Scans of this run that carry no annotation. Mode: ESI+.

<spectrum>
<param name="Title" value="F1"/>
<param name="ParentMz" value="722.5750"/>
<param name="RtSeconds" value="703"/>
<peakList>
  <ion mz="722.5743" intensity="999"/>
  <ion mz="685.4401" intensity="80"/>
  <ion mz="659.5770" intensity="90"/>
  <ion mz="658.5745" intensity="133"/>
  <ion mz="440.3030" intensity="47"/>
  <ion mz="439.2993" intensity="177"/>
  <ion mz="438.2953" intensity="434"/>
  <ion mz="375.2963" intensity="53"/>
  <ion mz="374.2945" intensity="157"/>
  <ion mz="307.2473" intensity="23"/>
</peakList>
</spectrum>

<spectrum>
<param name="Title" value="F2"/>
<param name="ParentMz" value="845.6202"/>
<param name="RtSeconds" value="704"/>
<peakList>
  <ion mz="845.6167" intensity="999"/>
  <ion mz="843.6675" intensity="70"/>
  <ion mz="842.6866" intensity="52"/>
  <ion mz="842.6494" intensity="61"/>
  <ion mz="786.6058" intensity="37"/>
  <ion mz="785.5958" intensity="112"/>
  <ion mz="733.4864" intensity="42"/>
  <ion mz="674.4681" intensity="30"/>
  <ion mz="297.0825" intensity="81"/>
  <ion mz="279.0688" intensity="80"/>
</peakList>
</spectrum>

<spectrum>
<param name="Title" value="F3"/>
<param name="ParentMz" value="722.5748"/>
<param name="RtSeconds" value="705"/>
<peakList>
  <ion mz="722.5732" intensity="999"/>
  <ion mz="685.4410" intensity="166"/>
  <ion mz="659.5842" intensity="82"/>
  <ion mz="658.5744" intensity="138"/>
  <ion mz="440.3049" intensity="51"/>
  <ion mz="439.3004" intensity="130"/>
  <ion mz="438.2944" intensity="335"/>
  <ion mz="375.2981" intensity="56"/>
  <ion mz="374.2962" intensity="144"/>
  <ion mz="152.0433" intensity="37"/>
</peakList>
</spectrum>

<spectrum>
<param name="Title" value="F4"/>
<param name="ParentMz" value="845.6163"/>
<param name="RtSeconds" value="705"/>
<peakList>
  <ion mz="845.6169" intensity="999"/>
  <ion mz="843.7127" intensity="34"/>
  <ion mz="843.6681" intensity="37"/>
  <ion mz="786.6046" intensity="34"/>
  <ion mz="785.6001" intensity="53"/>
  <ion mz="733.4902" intensity="52"/>
  <ion mz="674.4713" intensity="34"/>
  <ion mz="673.4701" intensity="48"/>
  <ion mz="297.0829" intensity="115"/>
  <ion mz="279.0718" intensity="119"/>
</peakList>
</spectrum>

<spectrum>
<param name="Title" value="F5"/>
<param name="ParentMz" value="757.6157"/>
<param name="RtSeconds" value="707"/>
<peakList>
  <ion mz="757.6143" intensity="999"/>
  <ion mz="755.6055" intensity="131"/>
  <ion mz="754.6246" intensity="116"/>
  <ion mz="383.3657" intensity="38"/>
  <ion mz="377.2502" intensity="46"/>
  <ion mz="376.2447" intensity="144"/>
  <ion mz="375.2413" intensity="587"/>
  <ion mz="371.2460" intensity="34"/>
  <ion mz="311.2592" intensity="45"/>
  <ion mz="97.0661" intensity="32"/>
</peakList>
</spectrum>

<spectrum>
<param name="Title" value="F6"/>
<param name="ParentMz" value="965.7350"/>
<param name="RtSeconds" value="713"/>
<peakList>
  <ion mz="965.7343" intensity="999"/>
  <ion mz="361.2645" intensity="31"/>
  <ion mz="309.2613" intensity="30"/>
  <ion mz="181.1018" intensity="28"/>
</peakList>
</spectrum>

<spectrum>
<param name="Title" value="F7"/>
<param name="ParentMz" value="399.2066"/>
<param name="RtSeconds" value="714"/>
<peakList>
  <ion mz="399.2070" intensity="999"/>
  <ion mz="397.2913" intensity="27"/>
</peakList>
</spectrum>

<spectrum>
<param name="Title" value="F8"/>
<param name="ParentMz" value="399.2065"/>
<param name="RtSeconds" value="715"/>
<peakList>
  <ion mz="399.2057" intensity="999"/>
  <ion mz="397.2890" intensity="48"/>
  <ion mz="397.1980" intensity="25"/>
  <ion mz="341.1945" intensity="31"/>
  <ion mz="339.1808" intensity="24"/>
  <ion mz="299.1559" intensity="26"/>
</peakList>
</spectrum>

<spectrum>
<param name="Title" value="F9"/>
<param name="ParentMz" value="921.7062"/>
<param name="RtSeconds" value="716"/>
<peakList>
  <ion mz="921.7067" intensity="999"/>
  <ion mz="919.5880" intensity="20"/>
  <ion mz="918.5914" intensity="45"/>
  <ion mz="645.2723" intensity="37"/>
  <ion mz="643.2307" intensity="29"/>
  <ion mz="640.2894" intensity="29"/>
  <ion mz="627.2195" intensity="50"/>
  <ion mz="626.2263" intensity="25"/>
  <ion mz="625.2234" intensity="100"/>
  <ion mz="537.2250" intensity="23"/>
</peakList>
</spectrum>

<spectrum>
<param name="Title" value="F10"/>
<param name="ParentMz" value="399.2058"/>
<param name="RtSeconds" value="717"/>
<peakList>
  <ion mz="399.2053" intensity="999"/>
  <ion mz="231.1206" intensity="27"/>
</peakList>
</spectrum>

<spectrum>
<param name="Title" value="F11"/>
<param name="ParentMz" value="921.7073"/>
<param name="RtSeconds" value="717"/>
<peakList>
  <ion mz="921.7070" intensity="999"/>
  <ion mz="918.5852" intensity="85"/>
  <ion mz="645.2762" intensity="76"/>
  <ion mz="645.2298" intensity="70"/>
  <ion mz="644.2304" intensity="50"/>
  <ion mz="643.2302" intensity="110"/>
  <ion mz="627.2203" intensity="89"/>
  <ion mz="626.2258" intensity="129"/>
  <ion mz="625.2211" intensity="269"/>
  <ion mz="579.2585" intensity="53"/>
</peakList>
</spectrum>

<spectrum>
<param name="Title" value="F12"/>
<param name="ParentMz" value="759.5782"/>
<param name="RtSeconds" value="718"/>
<peakList>
  <ion mz="759.5789" intensity="999"/>
  <ion mz="757.5779" intensity="94"/>
  <ion mz="756.6189" intensity="20"/>
  <ion mz="648.4557" intensity="65"/>
  <ion mz="647.4546" intensity="111"/>
  <ion mz="535.3300" intensity="33"/>
  <ion mz="428.3650" intensity="18"/>
  <ion mz="375.2393" intensity="21"/>
  <ion mz="350.1937" intensity="17"/>
  <ion mz="349.1883" intensity="54"/>
</peakList>
</spectrum>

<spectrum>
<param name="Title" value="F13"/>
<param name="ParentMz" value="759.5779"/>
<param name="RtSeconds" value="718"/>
<peakList>
  <ion mz="759.5781" intensity="999"/>
  <ion mz="757.5771" intensity="98"/>
  <ion mz="649.4471" intensity="21"/>
  <ion mz="648.4517" intensity="52"/>
  <ion mz="647.4518" intensity="142"/>
  <ion mz="535.3172" intensity="38"/>
  <ion mz="480.3038" intensity="21"/>
  <ion mz="349.1887" intensity="80"/>
  <ion mz="147.0912" intensity="20"/>
  <ion mz="97.0675" intensity="22"/>
</peakList>
</spectrum>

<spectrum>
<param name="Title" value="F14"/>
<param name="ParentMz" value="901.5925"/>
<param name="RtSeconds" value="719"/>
<peakList>
  <ion mz="901.5923" intensity="372"/>
  <ion mz="869.5652" intensity="148"/>
  <ion mz="624.2859" intensity="131"/>
  <ion mz="623.2861" intensity="502"/>
  <ion mz="592.2615" intensity="384"/>
  <ion mz="591.2574" intensity="999"/>
  <ion mz="564.2671" intensity="92"/>
  <ion mz="563.2698" intensity="135"/>
  <ion mz="559.2329" intensity="108"/>
  <ion mz="531.2344" intensity="104"/>
</peakList>
</spectrum>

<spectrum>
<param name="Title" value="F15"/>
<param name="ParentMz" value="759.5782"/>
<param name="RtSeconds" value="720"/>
<peakList>
  <ion mz="759.5791" intensity="999"/>
  <ion mz="757.5793" intensity="76"/>
  <ion mz="649.4540" intensity="18"/>
  <ion mz="648.4573" intensity="52"/>
  <ion mz="647.4502" intensity="152"/>
  <ion mz="536.3253" intensity="17"/>
  <ion mz="535.3201" intensity="40"/>
  <ion mz="350.1983" intensity="19"/>
  <ion mz="349.1885" intensity="68"/>
  <ion mz="147.0891" intensity="13"/>
</peakList>
</spectrum>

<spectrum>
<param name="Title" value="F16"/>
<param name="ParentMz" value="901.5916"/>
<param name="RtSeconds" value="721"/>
<peakList>
  <ion mz="901.5938" intensity="375"/>
  <ion mz="870.5677" intensity="111"/>
  <ion mz="869.5637" intensity="180"/>
  <ion mz="624.2917" intensity="215"/>
  <ion mz="623.2847" intensity="651"/>
  <ion mz="592.2589" intensity="394"/>
  <ion mz="591.2601" intensity="999"/>
  <ion mz="563.2582" intensity="201"/>
  <ion mz="559.2321" intensity="146"/>
  <ion mz="531.2309" intensity="113"/>
</peakList>
</spectrum>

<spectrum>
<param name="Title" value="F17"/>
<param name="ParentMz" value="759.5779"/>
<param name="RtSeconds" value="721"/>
<peakList>
  <ion mz="759.5788" intensity="999"/>
  <ion mz="757.5811" intensity="176"/>
  <ion mz="648.4559" intensity="56"/>
  <ion mz="647.4472" intensity="130"/>
  <ion mz="536.3259" intensity="15"/>
  <ion mz="535.3235" intensity="38"/>
  <ion mz="350.1933" intensity="23"/>
  <ion mz="349.1885" intensity="199"/>
  <ion mz="311.2555" intensity="14"/>
  <ion mz="149.1058" intensity="15"/>
</peakList>
</spectrum>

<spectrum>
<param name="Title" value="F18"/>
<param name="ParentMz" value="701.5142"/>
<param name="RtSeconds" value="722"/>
<peakList>
  <ion mz="701.5130" intensity="909"/>
  <ion mz="699.5334" intensity="20"/>
  <ion mz="359.2830" intensity="23"/>
  <ion mz="317.1555" intensity="26"/>
  <ion mz="294.1255" intensity="139"/>
  <ion mz="293.1224" intensity="999"/>
  <ion mz="226.9311" intensity="28"/>
</peakList>
</spectrum>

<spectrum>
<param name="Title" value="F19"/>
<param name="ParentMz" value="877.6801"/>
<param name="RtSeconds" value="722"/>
<peakList>
  <ion mz="877.6790" intensity="999"/>
  <ion mz="874.6964" intensity="12"/>
  <ion mz="874.6093" intensity="9"/>
  <ion mz="838.3300" intensity="6"/>
  <ion mz="811.4624" intensity="16"/>
  <ion mz="743.6151" intensity="9"/>
  <ion mz="605.2642" intensity="7"/>
  <ion mz="594.2620" intensity="7"/>
  <ion mz="226.9325" intensity="8"/>
  <ion mz="207.9730" intensity="7"/>
</peakList>
</spectrum>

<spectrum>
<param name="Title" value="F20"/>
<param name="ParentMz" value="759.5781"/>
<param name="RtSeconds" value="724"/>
<peakList>
  <ion mz="759.5782" intensity="999"/>
  <ion mz="757.5776" intensity="296"/>
  <ion mz="648.4536" intensity="30"/>
  <ion mz="647.4480" intensity="124"/>
  <ion mz="535.3214" intensity="37"/>
  <ion mz="428.3655" intensity="14"/>
  <ion mz="423.1864" intensity="16"/>
  <ion mz="350.1924" intensity="44"/>
  <ion mz="349.1882" intensity="209"/>
  <ion mz="311.2586" intensity="15"/>
</peakList>
</spectrum>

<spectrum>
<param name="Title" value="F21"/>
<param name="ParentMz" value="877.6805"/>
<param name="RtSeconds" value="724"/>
<peakList>
  <ion mz="877.6793" intensity="999"/>
  <ion mz="875.6204" intensity="24"/>
  <ion mz="874.7621" intensity="43"/>
  <ion mz="874.7075" intensity="35"/>
  <ion mz="874.6144" intensity="26"/>
  <ion mz="811.4678" intensity="47"/>
  <ion mz="650.5674" intensity="24"/>
  <ion mz="226.9345" intensity="39"/>
  <ion mz="207.9774" intensity="41"/>
  <ion mz="149.1093" intensity="23"/>
</peakList>
</spectrum>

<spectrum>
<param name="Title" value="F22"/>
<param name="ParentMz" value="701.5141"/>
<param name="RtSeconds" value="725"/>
<peakList>
  <ion mz="701.5134" intensity="783"/>
  <ion mz="699.5318" intensity="29"/>
  <ion mz="359.2810" intensity="28"/>
  <ion mz="317.1588" intensity="36"/>
  <ion mz="294.1253" intensity="168"/>
  <ion mz="293.1222" intensity="999"/>
  <ion mz="226.9322" intensity="39"/>
</peakList>
</spectrum>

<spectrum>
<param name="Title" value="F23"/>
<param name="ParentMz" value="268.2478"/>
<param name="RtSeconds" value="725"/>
<peakList>
  <ion mz="268.2513" intensity="267"/>
  <ion mz="227.2381" intensity="246"/>
  <ion mz="226.2327" intensity="835"/>
  <ion mz="187.2033" intensity="97"/>
  <ion mz="186.1981" intensity="999"/>
  <ion mz="184.1861" intensity="107"/>
  <ion mz="128.1188" intensity="103"/>
  <ion mz="111.0844" intensity="96"/>
  <ion mz="95.0548" intensity="103"/>
  <ion mz="69.0317" intensity="139"/>
</peakList>
</spectrum>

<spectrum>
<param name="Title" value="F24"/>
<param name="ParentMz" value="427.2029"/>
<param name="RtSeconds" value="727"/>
<peakList>
  <ion mz="427.2021" intensity="973"/>
  <ion mz="368.1815" intensity="205"/>
  <ion mz="367.1786" intensity="999"/>
  <ion mz="226.9339" intensity="54"/>
  <ion mz="197.1115" intensity="55"/>
  <ion mz="175.0867" intensity="32"/>
  <ion mz="158.9375" intensity="147"/>
  <ion mz="143.0588" intensity="33"/>
  <ion mz="105.0379" intensity="33"/>
  <ion mz="90.9412" intensity="84"/>
</peakList>
</spectrum>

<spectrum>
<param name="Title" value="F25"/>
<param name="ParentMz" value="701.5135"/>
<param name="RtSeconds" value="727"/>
<peakList>
  <ion mz="701.5139" intensity="999"/>
  <ion mz="699.5360" intensity="117"/>
  <ion mz="359.2836" intensity="64"/>
  <ion mz="355.0573" intensity="42"/>
  <ion mz="318.1620" intensity="84"/>
  <ion mz="317.1613" intensity="151"/>
  <ion mz="294.1243" intensity="126"/>
  <ion mz="293.1223" intensity="801"/>
  <ion mz="226.9332" intensity="141"/>
  <ion mz="158.9386" intensity="63"/>
</peakList>
</spectrum>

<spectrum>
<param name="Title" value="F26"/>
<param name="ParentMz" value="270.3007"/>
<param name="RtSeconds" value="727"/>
<peakList>
  <ion mz="270.2998" intensity="999"/>
  <ion mz="268.2492" intensity="36"/>
  <ion mz="254.2337" intensity="32"/>
  <ion mz="226.2331" intensity="165"/>
  <ion mz="187.2058" intensity="29"/>
  <ion mz="186.1995" intensity="322"/>
  <ion mz="184.1819" intensity="53"/>
  <ion mz="131.0579" intensity="27"/>
  <ion mz="97.0672" intensity="43"/>
  <ion mz="83.0498" intensity="38"/>
</peakList>
</spectrum>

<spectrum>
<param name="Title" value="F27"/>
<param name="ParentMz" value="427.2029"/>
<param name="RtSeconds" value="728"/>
<peakList>
  <ion mz="427.2017" intensity="745"/>
  <ion mz="368.1830" intensity="182"/>
  <ion mz="367.1780" intensity="999"/>
  <ion mz="335.1514" intensity="45"/>
  <ion mz="267.1583" intensity="39"/>
  <ion mz="239.1622" intensity="59"/>
  <ion mz="203.0833" intensity="38"/>
  <ion mz="184.8703" intensity="37"/>
  <ion mz="159.0555" intensity="38"/>
  <ion mz="90.9421" intensity="108"/>
</peakList>
</spectrum>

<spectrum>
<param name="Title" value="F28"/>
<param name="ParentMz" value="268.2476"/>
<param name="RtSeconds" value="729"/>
<peakList>
  <ion mz="268.2440" intensity="168"/>
  <ion mz="227.2350" intensity="103"/>
  <ion mz="226.2345" intensity="999"/>
  <ion mz="187.2051" intensity="63"/>
  <ion mz="186.1987" intensity="770"/>
  <ion mz="184.1873" intensity="72"/>
  <ion mz="128.1138" intensity="83"/>
  <ion mz="109.0689" intensity="132"/>
  <ion mz="100.0789" intensity="79"/>
  <ion mz="84.0520" intensity="66"/>
</peakList>
</spectrum>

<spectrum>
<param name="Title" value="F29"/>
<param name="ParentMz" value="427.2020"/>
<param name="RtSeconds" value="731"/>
<peakList>
  <ion mz="427.2012" intensity="990"/>
  <ion mz="368.1825" intensity="257"/>
  <ion mz="367.1790" intensity="999"/>
  <ion mz="252.8527" intensity="44"/>
  <ion mz="242.8342" intensity="46"/>
  <ion mz="226.9327" intensity="89"/>
  <ion mz="184.8669" intensity="75"/>
  <ion mz="158.9389" intensity="118"/>
  <ion mz="147.0554" intensity="42"/>
  <ion mz="90.9422" intensity="184"/>
</peakList>
</spectrum>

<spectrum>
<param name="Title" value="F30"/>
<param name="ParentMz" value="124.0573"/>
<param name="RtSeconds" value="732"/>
<peakList>
  <ion mz="124.0575" intensity="999"/>
  <ion mz="122.0649" intensity="44"/>
  <ion mz="108.0339" intensity="30"/>
  <ion mz="107.0266" intensity="88"/>
  <ion mz="84.0286" intensity="27"/>
  <ion mz="83.0251" intensity="265"/>
  <ion mz="67.0035" intensity="28"/>
  <ion mz="65.9962" intensity="24"/>
</peakList>
</spectrum>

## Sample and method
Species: Sarcophyton glaucum
Instrument: maXis
Study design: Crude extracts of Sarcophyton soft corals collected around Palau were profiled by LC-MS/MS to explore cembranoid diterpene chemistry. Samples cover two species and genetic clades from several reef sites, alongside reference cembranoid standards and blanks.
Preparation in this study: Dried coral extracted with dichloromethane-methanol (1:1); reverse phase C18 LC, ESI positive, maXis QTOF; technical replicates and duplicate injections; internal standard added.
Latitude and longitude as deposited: 6.98 N, 134.22 E
Method: C18 reverse phase, ESI positive, maXis
Strain: S. glaucum clade F
Setting: Peleliu
Extract: dichloromethane-methanol (1:1)
Material: soft coral crude extract
Title: Sarcophyton coral samples from Palau
